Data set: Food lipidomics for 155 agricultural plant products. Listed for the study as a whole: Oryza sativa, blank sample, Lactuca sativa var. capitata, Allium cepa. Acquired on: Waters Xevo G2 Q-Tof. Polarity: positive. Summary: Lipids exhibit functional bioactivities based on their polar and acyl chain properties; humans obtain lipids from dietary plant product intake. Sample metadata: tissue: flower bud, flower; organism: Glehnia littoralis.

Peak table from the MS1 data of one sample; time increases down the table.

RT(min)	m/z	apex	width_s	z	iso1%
11.96	900.797	1.3e3	2	-	-
11.96	902.812	1.1e3	2	1	47
11.97	715.510	4.2e2	3	-	-
11.97	718.530	3.9e2	3	-	-
11.98	871.538	3.3e2	2	-	-
11.98	111.091	9.8e2	15	-	-
11.98	167.033	4.2e2	4	-	-
11.98	338.343	2.9e2	4	-	-
11.99	155.115	4.2e2	1	-	-
11.99	717.528	2.9e2	3	-	-
11.99	944.834	2.6e2	2	-	-
12.00	391.281	1.5e3	4	-	-
12.00	147.927	1.4e3	3	-	-
12.00	427.374	6.6e2	5	-	-
12.00	413.266	4.3e2	2	-	-
12.00	158.152	3.3e2	4	-	-
12.00	1019.983	2.9e2	3	-	-
12.01	692.527	2.7e2	3	-	-
12.01	188.957	1.1e3	4	-	-
12.01	718.514	6.3e2	3	-	-
12.01	118.085	4.3e2	2	-	-
12.01	876.799	4.2e2	1	-	-
12.02	149.024	1.1e3	7	-	-
12.02	149.934	5.9e2	3	-	-
12.02	782.567	4.2e2	1	-	-
12.02	871.578	5.1e2	2	-	-
12.02	714.523	4.4e2	3	-	-
12.02	901.804	2.9e2	3	-	-
12.03	714.505	6.4e2	7	-	-
12.03	902.815	3.8e2	3	-	-
12.03	139.121	3.3e2	2	-	-
12.04	241.201	2.8e2	3	-	-
12.04	697.488	2.6e2	3	-	-
12.05	900.768	3.3e2	3	-	-
12.05	719.540	4.1e2	2	-	-
12.06	900.806	8.8e2	1	-	-
12.06	301.220	6.0e2	4	-	-
12.06	199.166	4.7e2	2	-	-
12.06	758.564	3.6e2	3	-	-
12.06	279.155	4.5e2	3	-	-
12.07	695.483	2.9e2	2	-	-
12.08	391.287	1.6e3	4	1	27
12.09	170.129	1.2e3	2	-	-
12.09	427.380	6.1e2	8	-	-
12.09	171.132	4.2e2	2	-	-
12.09	188.956	8.2e2	2	-	-
12.09	190.960	6.0e2	2	-	-
12.09	903.798	5.0e2	2	-	-
12.09	717.526	3.2e2	1	-	-
12.10	934.946	4.3e2	4	-	-
12.10	900.779	5.0e2	3	-	-
12.10	902.827	4.7e2	4	-	-
12.10	139.124	4.3e2	7	-	-
12.10	898.789	3.4e2	4	-	-
12.10	203.030	5.0e2	2	-	-
12.10	1044.989	5.0e2	2	1	66
12.10	718.534	5.0e2	4	-	-
12.10	338.343	3.2e2	3	-	-
12.10	695.439	2.5e2	3	-	-
12.11	692.515	5.4e2	3	-	-
12.11	183.153	5.3e2	2	-	-
12.11	697.477	4.4e2	3	-	-
12.11	155.117	3.2e2	6	-	-
12.11	902.804	4.5e2	3	-	-
12.12	199.168	4.8e2	2	-	-
12.12	151.124	4.7e2	3	-	-
12.12	721.485	4.0e2	2	-	-
12.12	190.957	7.3e2	2	-	-
12.12	171.152	5.1e2	5	-	-
12.13	129.102	8.2e2	3	-	-
12.13	450.356	3.1e2	4	-	-
12.13	139.046	3.0e2	3	-	-
12.13	114.091	5.8e2	5	-	-
12.13	714.471	5.2e2	2	-	-
12.13	371.321	2.8e2	3	-	-
12.13	207.156	6.2e2	2	-	-
12.13	1046.014	4.5e2	2	-	-
12.14	715.497	4.4e2	4	-	-
12.15	301.219	3.7e2	2	-	-
12.15	876.779	7.5e2	2	-	-
12.16	139.126	4.8e2	3	-	-
12.16	279.156	4.7e2	2	-	-
12.16	1515.452	4.4e2	2	-	-
12.16	139.118	3.2e2	3	-	-
12.16	1045.996	6.9e2	3	-	-
12.17	188.960	9.8e2	5	-	-
12.17	717.513	4.4e2	1	-	-
12.17	190.954	6.9e2	5	-	-
12.18	391.281	1.8e3	9	-	-
12.18	167.033	5.2e2	7	-	-
12.18	1365.286	2.6e2	4	-	-
12.18	718.523	3.6e2	2	-	-
12.18	413.263	3.1e2	2	-	-
12.19	149.931	1.1e3	16	-	-
12.19	486.437	2.8e2	2	-	-
12.19	714.507	7.5e2	5	-	-
12.19	121.124	4.7e2	2	-	-
12.19	935.942	3.4e2	1	-	-
12.20	279.152	5.9e2	2	-	-
12.20	1366.270	5.0e2	2	-	-
12.20	1396.320	2.5e2	2	-	-
12.20	207.159	6.0e2	2	-	-
12.20	901.796	5.0e2	2	-	-
12.21	392.286	6.9e2	6	-	-
12.21	118.083	5.7e2	2	-	-
12.21	450.365	3.0e2	3	-	-
12.21	934.960	2.9e2	2	-	-
12.21	171.148	6.9e2	4	-	-
12.21	183.145	4.8e2	4	-	-
12.21	111.087	4.4e2	3	-	-
12.21	758.567	6.1e2	2	-	-
12.21	279.159	5.3e2	1	-	-
12.21	450.354	3.6e2	3	-	-
12.21	1393.318	2.6e2	3	-	-
12.22	147.931	1.1e3	4	-	-
12.22	301.216	6.3e2	7	-	-
12.22	158.155	2.7e2	2	-	-
12.22	716.514	1.1e3	2	-	-
12.23	301.211	6.4e2	4	-	-
12.23	198.160	3.2e2	6	-	-
12.23	1044.989	8.1e2	2	-	-
12.23	118.088	4.3e2	2	-	-
12.24	902.808	4.6e2	3	-	-
12.24	1365.288	2.6e2	1	-	-
12.24	183.150	4.9e2	6	-	-
12.24	125.108	4.7e2	6	-	-
12.24	934.944	4.5e2	1	-	-
12.24	170.129	1.3e3	28	-	-
12.24	900.780	6.8e2	1	-	-
12.25	427.380	5.7e2	6	-	-
12.26	190.957	8.8e2	8	-	-
12.26	714.499	6.2e2	3	-	-
12.26	137.105	2.6e2	3	-	-
12.26	169.134	1.1e3	17	-	-
12.26	695.459	5.3e2	2	-	-
12.26	692.515	4.8e2	3	-	-
12.27	1044.989	3.4e2	2	-	-
12.27	1396.336	2.6e2	2	-	-
12.28	392.282	6.1e2	3	-	-
12.28	139.123	5.7e2	3	-	-
12.28	279.151	3.1e2	3	-	-
12.28	690.493	7.2e2	5	-	-
12.28	697.490	3.6e2	3	-	-
12.28	263.196	3.6e2	2	-	-
12.28	195.127	5.1e2	2	-	-
12.29	129.105	4.9e2	3	-	-
12.29	1395.367	3.0e2	2	-	-
12.29	876.801	3.1e2	2	-	-
12.30	392.291	5.0e2	3	-	-
12.30	199.166	3.8e2	3	-	-
12.30	715.498	2.5e2	5	-	-
12.30	167.035	4.6e2	2	-	-
12.30	901.810	3.8e2	2	-	-
12.30	125.110	3.5e2	2	-	-
12.31	392.284	5.1e2	3	-	-
12.31	719.535	4.2e2	1	-	-
12.31	690.462	3.7e2	2	-	-
12.31	155.116	3.2e2	3	-	-
12.31	190.961	1.2e3	2	-	-
12.31	718.521	3.4e2	2	-	-
12.31	147.928	8.1e2	2	-	-
12.31	716.512	6.0e2	5	-	-
12.31	758.568	3.5e2	3	-	-
12.33	718.542	3.0e2	3	-	-
12.34	691.504	4.2e2	3	-	-
12.34	1396.311	3.6e2	4	-	-
12.34	147.932	1.1e3	10	-	-
12.34	198.161	3.4e2	4	-	-
12.34	155.119	2.7e2	2	-	-
12.35	149.023	1.4e3	14	-	-
12.35	902.806	8.4e2	2	-	-
12.35	716.525	6.6e2	6	-	-
12.35	941.816	3.4e2	2	-	-
12.35	118.084	3.3e2	2	-	-
12.35	903.833	2.6e2	2	-	-
12.35	758.554	7.3e2	2	-	-
12.35	450.351	3.8e2	2	-	-
12.35	901.817	3.6e2	2	-	-
12.35	697.472	2.5e2	3	-	-
12.37	285.224	3.0e2	2	-	-
12.37	714.500	6.7e2	2	-	-
12.37	125.108	5.6e2	5	-	-
12.37	691.528	4.6e2	2	-	-
12.37	151.123	4.0e2	5	-	-
12.37	190.959	1.0e3	1	-	-
12.37	301.222	4.7e2	3	-	-
12.37	450.359	4.0e2	2	-	-
12.37	715.516	3.9e2	2	-	-
12.37	137.109	3.4e2	4	-	-
12.37	139.044	3.0e2	6	-	-
12.37	718.511	2.5e2	2	-	-
12.38	188.956	8.6e2	4	-	-
12.38	758.568	4.8e2	3	-	-
12.38	1516.464	3.1e2	1	-	-
12.38	219.170	2.9e2	2	-	-
12.38	217.048	3.9e2	1	-	-
12.38	413.267	2.9e2	1	-	-
12.38	125.104	2.8e2	1	-	-
12.38	1396.336	2.6e2	2	-	-
12.39	901.826	3.1e2	2	-	-
